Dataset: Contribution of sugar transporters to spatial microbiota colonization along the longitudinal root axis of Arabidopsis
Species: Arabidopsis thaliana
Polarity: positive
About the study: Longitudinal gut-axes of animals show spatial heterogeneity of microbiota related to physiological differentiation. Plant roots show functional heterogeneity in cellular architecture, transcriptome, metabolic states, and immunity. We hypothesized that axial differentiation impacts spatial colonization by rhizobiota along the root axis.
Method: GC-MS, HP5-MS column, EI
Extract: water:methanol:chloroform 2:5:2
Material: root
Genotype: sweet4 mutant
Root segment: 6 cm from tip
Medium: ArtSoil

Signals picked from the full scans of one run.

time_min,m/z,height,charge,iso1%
17.06,210.2,3.5e3,-,-
17.06,110.1,2.9e3,-,-
17.06,216.1,2.8e3,-,-
17.06,163.1,2.2e3,-,-
17.06,88.0,2.1e3,-,-
17.06,90.0,2.0e3,-,-
17.06,175.1,1.9e3,-,-
17.06,355.3,6.0e3,-,-
17.06,106.0,2.0e3,-,-
17.07,200.1,2.6e3,-,-
17.07,293.1,2.1e3,-,-
17.08,291.1,1.0e4,-,-
17.08,292.1,4.0e3,-,-
17.09,204.1,1.1e4,-,-
17.09,205.0,4.5e3,-,-
17.09,190.0,3.0e3,-,-
17.09,217.1,1.5e4,-,-
17.09,255.1,1.3e4,-,-
17.09,301.1,9.2e3,-,-
17.09,225.0,6.4e3,-,-
17.09,407.1,6.3e3,1,32
17.09,373.1,5.6e3,1,35
17.09,245.1,4.9e3,-,-
17.09,285.0,4.7e3,-,-
17.09,319.1,3.7e3,-,-
17.09,367.1,2.9e3,1,37
17.09,434.2,2.4e3,-,-
17.09,333.1,2.4e3,-,-
17.09,280.0,2.2e3,-,-
17.09,151.0,2.1e3,-,-
17.09,307.1,1.9e3,-,-
17.10,422.1,1.6e4,1,37
17.10,398.1,1.4e4,1,36
17.10,369.1,1.2e4,-,-
17.10,344.1,1.1e4,-,-
17.10,318.1,1.0e4,-,-
17.10,270.1,9.9e3,-,-
17.10,239.0,9.1e3,1,21
17.10,230.1,8.6e3,-,-
17.10,345.1,8.2e3,-,-
17.10,305.1,7.8e3,-,-
17.10,370.1,7.1e3,-,-
17.10,394.1,6.4e3,1,39
17.10,181.0,5.8e3,-,-
17.10,387.1,5.5e3,1,41
17.10,497.2,5.4e3,1,36
17.10,433.2,4.7e3,-,-
17.10,169.0,4.3e3,-,-
17.10,308.1,4.3e3,1,30
17.10,389.1,4.1e3,1,42
17.10,256.1,4.0e3,-,-
17.10,113.0,3.9e3,-,-
17.10,432.2,3.9e3,-,-
17.10,142.0,3.8e3,-,-
17.10,383.1,3.6e3,1,31
17.10,371.1,3.4e3,1,27
17.10,221.0,3.4e3,-,-
17.10,153.0,2.9e3,-,-
17.10,231.1,2.8e3,-,-
17.10,209.0,2.8e3,-,-
17.10,469.1,2.0e3,-,-
17.10,381.1,2.0e3,-,-
17.10,587.3,1.1e4,1,54
17.10,306.1,3.4e3,-,-
17.10,331.1,3.0e3,-,-
17.10,332.1,2.1e3,-,-
17.10,254.0,2.1e3,-,-
17.10,320.1,1.9e3,1,33
17.12,182.0,3.7e3,-,-
17.12,252.1,3.1e3,-,-
17.12,302.1,2.3e3,-,-
17.12,214.0,1.8e3,-,-
17.12,300.1,1.6e4,-,-
17.12,115.0,1.2e4,-,-
17.12,244.1,1.1e4,-,-
17.12,259.1,9.5e3,1,28
17.12,155.1,9.4e3,-,-
17.12,157.1,9.2e3,-,-
17.12,274.1,8.9e3,-,-
17.12,426.2,7.7e3,1,39
17.12,188.0,5.7e3,-,-
17.12,114.0,5.5e3,-,-
17.12,139.0,5.2e3,-,-
17.12,158.0,4.3e3,-,-
17.12,253.0,4.2e3,-,-
17.12,141.0,4.2e3,-,-
17.12,258.1,4.1e3,-,-
17.12,102.1,4.0e3,-,-
17.12,219.1,3.7e3,-,-
17.12,197.0,3.1e3,-,-
17.12,170.0,2.7e3,-,-
17.12,167.0,2.7e3,-,-
17.12,329.1,2.1e3,-,-
17.12,276.1,2.0e3,-,-
17.12,100.0,1.6e4,-,-
17.12,218.1,1.1e4,-,-
17.12,210.1,1.0e4,-,-
17.12,516.3,9.7e3,1,46
17.12,297.1,9.4e3,1,31
17.12,324.1,9.2e3,-,-
17.12,216.1,8.9e3,-,-
17.12,154.0,7.2e3,-,-
17.12,488.3,7.0e3,1,47
17.12,346.2,5.7e3,-,-
17.12,116.0,5.4e3,-,-
17.12,531.3,4.8e3,1,45
17.12,232.1,3.8e3,-,-
17.12,347.1,3.8e3,1,38
17.12,195.0,3.6e3,-,-
17.12,172.0,3.6e3,-,-
17.12,98.0,3.3e3,-,-
17.12,80.0,3.3e3,-,-
17.12,275.1,3.2e3,-,-
17.12,140.0,3.1e3,-,-
17.12,174.0,3.1e3,-,-
17.12,226.1,2.8e3,-,-
17.12,179.0,2.6e3,-,-
17.12,144.0,2.6e3,-,-
17.12,112.0,2.4e3,-,-
17.12,284.1,2.4e3,-,-
17.19,306.1,2.5e3,-,-
17.19,262.1,2.4e3,-,-
17.19,173.0,4.1e3,-,-
17.19,89.0,2.6e3,-,-
17.19,202.0,2.0e3,-,-
17.19,177.0,1.9e3,-,-
17.20,335.1,9.1e3,1,32
17.20,172.1,8.2e3,-,-
17.20,394.2,7.7e3,-,-
17.20,189.0,5.2e3,-,-
17.20,305.1,4.7e3,-,-
17.20,393.2,4.4e3,-,-
17.20,364.2,4.3e3,-,-
17.20,235.1,3.8e3,1,27
17.20,221.0,3.6e3,-,-
17.20,395.2,3.5e3,-,-
17.20,277.1,2.9e3,1,32
17.20,231.1,2.8e3,-,-
17.20,245.1,2.4e3,-,-
17.20,365.2,4.0e3,1,37
17.20,230.0,3.9e3,-,-
17.21,81.0,2.8e3,-,-
17.21,331.1,2.6e3,-,-
17.21,233.1,1.9e3,-,-
17.26,253.0,5.7e3,1,24
17.29,401.0,2.7e3,-,-
17.29,343.0,1.9e3,-,-
17.29,281.0,1.6e4,-,-
17.29,431.1,8.5e3,1,29
17.29,282.0,5.2e3,-,-
17.29,222.0,5.1e3,-,-
17.29,283.0,3.9e3,-,-
17.29,415.0,3.0e3,-,-
17.29,342.0,2.8e3,-,-
17.29,369.0,2.4e3,1,28
17.29,324.9,1.9e3,-,-
17.29,341.0,6.4e3,-,-
17.29,295.0,5.3e3,1,32
17.29,223.1,3.4e3,1,24
17.29,266.9,3.3e3,-,-
17.29,326.9,2.4e3,1,31
17.29,503.1,1.9e3,-,-
17.30,204.1,5.0e3,-,-
17.30,205.0,2.7e3,-,-
17.31,144.0,2.5e3,-,-
17.31,174.1,2.2e3,-,-
17.31,116.0,2.2e3,-,-
17.33,284.2,7.4e3,1,21
17.33,70.1,4.1e3,-,-
17.33,152.1,2.8e3,-,-
17.37,331.1,4.4e3,-,-
17.37,169.0,2.4e3,-,-
17.37,332.1,2.0e3,-,-
17.38,361.2,7.1e3,1,37
17.38,189.0,1.8e3,-,-
17.38,205.1,2.6e3,-,-
17.38,100.0,2.5e3,-,-
17.39,368.1,5.0e3,1,41
17.39,396.1,2.8e3,1,40
17.39,498.2,1.8e3,1,53
17.39,101.0,2.6e3,-,-
17.39,117.1,9.2e3,-,-
17.39,116.0,4.0e3,-,-
17.39,161.0,2.4e3,-,-
17.41,232.0,1.8e3,-,-
17.55,393.2,5.7e3,1,36
17.55,334.1,3.4e3,1,34
17.56,203.1,1.9e3,-,-
17.57,305.1,2.0e3,-,-
17.58,98.1,6.9e3,-,-
17.58,85.1,4.8e3,-,-
17.58,194.1,2.5e3,-,-
17.58,154.1,2.3e3,-,-
17.62,253.0,3.6e3,-,-
17.62,319.1,4.4e3,1,35
17.62,290.1,1.1e4,1,31
17.62,342.1,3.9e3,1,34
17.62,156.0,2.2e3,-,-
17.63,205.1,4.9e3,-,-
17.69,295.0,2.1e3,-,-
17.69,159.0,2.2e3,-,-
17.69,221.0,4.7e3,1,22
17.72,245.1,2.2e3,-,-
17.73,319.1,2.0e3,-,-
17.79,355.2,2.8e3,1,37
17.80,204.1,8.8e3,-,-
17.80,337.1,1.9e3,1,34
17.82,315.1,1.6e4,1,28
17.83,129.0,5.2e3,-,-
17.83,219.0,2.5e3,-,-
17.83,357.1,5.1e3,1,32
17.83,218.1,4.9e3,-,-
17.83,160.0,3.5e3,-,-
17.83,331.1,2.2e3,-,-
17.83,161.0,2.0e3,-,-
17.84,299.0,1.6e4,1,29
17.84,387.1,1.3e4,1,35
17.84,247.1,5.5e3,1,23
17.84,157.0,3.4e3,-,-
17.84,314.0,2.4e3,-,-
17.84,471.1,1.8e3,1,39
17.85,203.1,2.9e3,-,-
17.91,105.0,2.6e3,-,-
17.91,217.1,1.8e4,-,-
17.91,204.1,6.1e3,-,-
17.91,218.1,5.0e3,-,-
17.91,116.0,3.6e3,-,-
17.91,189.0,3.3e3,-,-
17.91,205.0,3.2e3,-,-
17.91,211.0,3.0e3,-,-
17.91,89.0,2.9e3,-,-
17.91,230.1,2.6e3,-,-
17.91,231.1,2.3e3,-,-
17.91,305.1,2.1e3,-,-
17.91,143.0,1.9e3,-,-
17.91,243.0,1.9e3,-,-
17.92,247.1,1.5e4,1,21
17.92,315.1,1.2e4,1,31
17.92,129.0,1.1e4,-,-
17.92,357.1,1.0e4,1,28
17.92,160.1,9.9e3,-,-
17.92,191.0,7.3e3,-,-
17.92,157.0,6.2e3,-,-
17.92,161.1,4.9e3,1,21
17.92,331.1,4.6e3,1,37
17.92,186.0,2.5e3,-,-
17.92,219.0,2.4e3,-,-
17.92,407.2,2.0e3,1,36
17.92,225.0,2.0e3,-,-
17.92,216.0,1.9e3,-,-
17.92,314.1,5.5e3,-,-
17.92,471.2,4.2e3,1,38
17.92,130.0,3.6e3,-,-
17.92,203.1,3.4e3,-,-
17.92,101.0,3.4e3,-,-
17.92,228.1,2.0e3,-,-
17.92,192.9,2.0e3,-,-
17.92,283.0,2.3e3,-,-
17.99,470.1,2.3e3,-,-
18.02,285.2,2.4e3,-,-
18.02,417.2,2.3e3,1,33
18.02,245.0,2.0e3,-,-
18.04,315.0,3.2e3,-,-
18.05,299.1,7.7e3,1,28
18.05,387.1,6.9e3,1,31
18.05,247.1,2.6e3,-,-
18.05,357.1,2.5e3,1,37
18.11,129.0,6.3e3,-,-
18.17,143.0,1.8e3,-,-
18.17,305.1,2.5e3,-,-
18.18,204.1,1.0e4,-,-
18.18,219.1,3.4e3,-,-
18.18,375.1,2.6e3,1,29
18.18,292.1,3.6e3,-,-
18.20,239.1,7.8e3,1,20
18.24,325.0,3.1e3,-,-
18.24,398.9,2.1e3,1,40
18.24,318.1,2.0e3,-,-
18.24,503.2,1.5e4,1,52
18.24,341.0,1.1e4,1,31
18.24,295.1,1.0e4,1,31
18.24,431.1,1.0e4,1,36
18.24,505.1,5.8e3,1,43
18.24,267.0,5.7e3,1,30
18.24,415.0,4.8e3,1,40
18.24,401.0,4.8e3,1,34
18.24,369.1,4.4e3,1,38
18.24,326.9,4.1e3,1,35
18.24,265.0,3.6e3,-,-
18.24,422.2,2.6e3,-,-
18.24,279.0,2.4e3,-,-
18.24,145.0,2.3e3,-,-
18.24,87.0,1.9e3,-,-
18.24,475.0,1.9e3,1,49
18.25,331.1,1.3e4,1,34
18.25,205.1,1.1e4,-,-
18.25,103.0,9.2e3,1,15
18.25,307.1,7.5e3,1,34
18.25,259.1,5.9e3,-,-
18.25,262.1,5.7e3,1,30
18.25,305.1,5.4e3,-,-
18.25,433.2,3.8e3,1,37
18.25,206.1,3.1e3,-,-
18.25,169.0,2.7e3,-,-
18.25,97.0,2.6e3,-,-
18.25,260.1,2.2e3,-,-
18.25,306.1,2.1e3,-,-
18.25,84.0,2.1e3,-,-
18.25,191.1,1.7e4,1,24
18.25,204.1,9.4e3,-,-
18.25,319.1,7.2e3,1,32
18.25,189.0,3.3e3,-,-
18.25,89.0,2.2e3,-,-
18.25,114.0,1.9e3,-,-
18.25,157.0,1.8e3,-,-
18.25,421.2,6.2e3,-,-
18.27,387.1,2.9e3,1,38
18.27,299.1,5.6e3,1,31
18.27,315.0,2.0e3,-,-
18.36,132.0,3.0e3,-,-
18.36,145.0,2.3e3,-,-
18.37,117.0,5.5e3,-,-
18.37,369.3,3.7e3,1,32
18.37,218.1,5.9e3,-,-
18.41,262.1,2.3e3,-,-
18.41,331.1,3.1e3,-,-
18.42,307.1,3.7e3,1,32
18.42,205.0,3.4e3,-,-
18.42,319.1,3.4e3,1,34
18.47,307.1,2.0e3,-,-
18.48,169.0,2.5e3,-,-
18.48,361.1,2.8e3,-,-
18.48,182.1,2.7e3,-,-
18.49,306.1,2.4e3,-,-
18.49,289.1,5.9e3,1,22
18.49,145.0,1.9e3,-,-
18.52,270.1,2.8e3,-,-
18.52,197.0,4.6e3,-,-
18.52,331.1,3.9e3,-,-
18.52,233.0,2.8e3,-,-
18.52,271.0,2.0e3,-,-
18.55,299.1,1.7e4,1,27
18.56,315.1,1.7e4,1,28
18.56,387.2,8.6e3,1,36
18.56,389.1,5.1e3,1,32
18.56,243.1,3.1e3,-,-
18.56,343.1,2.4e3,-,-
18.56,230.0,2.1e3,-,-
18.56,433.2,1.8e3,-,-
18.56,191.0,9.0e3,1,19
18.56,305.1,3.1e3,-,-
18.56,332.1,2.4e3,-,-
18.56,246.0,2.2e3,-,-
18.56,306.1,2.1e3,-,-
18.57,362.1,3.6e3,-,-
18.57,361.2,8.9e3,-,-
18.58,105.0,4.7e3,-,-
18.58,201.0,1.9e3,-,-
18.63,221.0,5.1e3,-,-
18.63,295.0,2.0e3,-,-
18.64,143.0,2.7e3,-,-
18.64,261.1,5.9e3,-,-
18.64,169.0,3.8e3,1,22
18.64,231.1,2.6e3,-,-
18.64,144.1,2.5e3,-,-
18.65,217.1,1.8e4,-,-
18.65,129.0,8.8e3,-,-
18.65,218.1,5.6e3,-,-
18.65,306.1,3.7e3,-,-
18.65,243.1,3.6e3,1,29
18.65,271.1,3.5e3,1,30
18.65,219.0,3.1e3,-,-
18.65,331.1,2.1e3,-,-
18.65,262.0,1.9e3,-,-
18.65,189.0,3.0e3,-,-
18.65,319.1,3.0e3,-,-
18.65,379.2,2.1e3,1,35
18.65,163.0,2.0e3,-,-
18.72,201.0,1.9e3,-,-
18.77,430.2,5.3e3,1,47
18.77,360.1,5.3e3,-,-
18.77,361.1,2.5e3,-,-
18.78,205.1,4.2e3,-,-
18.78,520.2,3.4e3,1,51
18.78,245.0,3.0e3,-,-
18.85,289.1,3.9e3,1,31
18.95,159.0,2.6e3,-,-
18.95,163.0,2.0e3,-,-
18.95,191.0,1.0e4,-,-
18.95,275.1,8.9e3,1,27
18.95,157.0,5.7e3,-,-
18.95,169.0,5.5e3,1,22
18.95,143.0,5.5e3,-,-
18.95,320.2,4.6e3,-,-
18.95,319.1,3.8e3,-,-
18.95,189.0,3.3e3,-,-
18.95,305.1,3.1e3,-,-
18.95,321.1,2.1e3,-,-
18.95,247.1,2.0e3,-,-
18.96,271.1,5.6e3,1,29
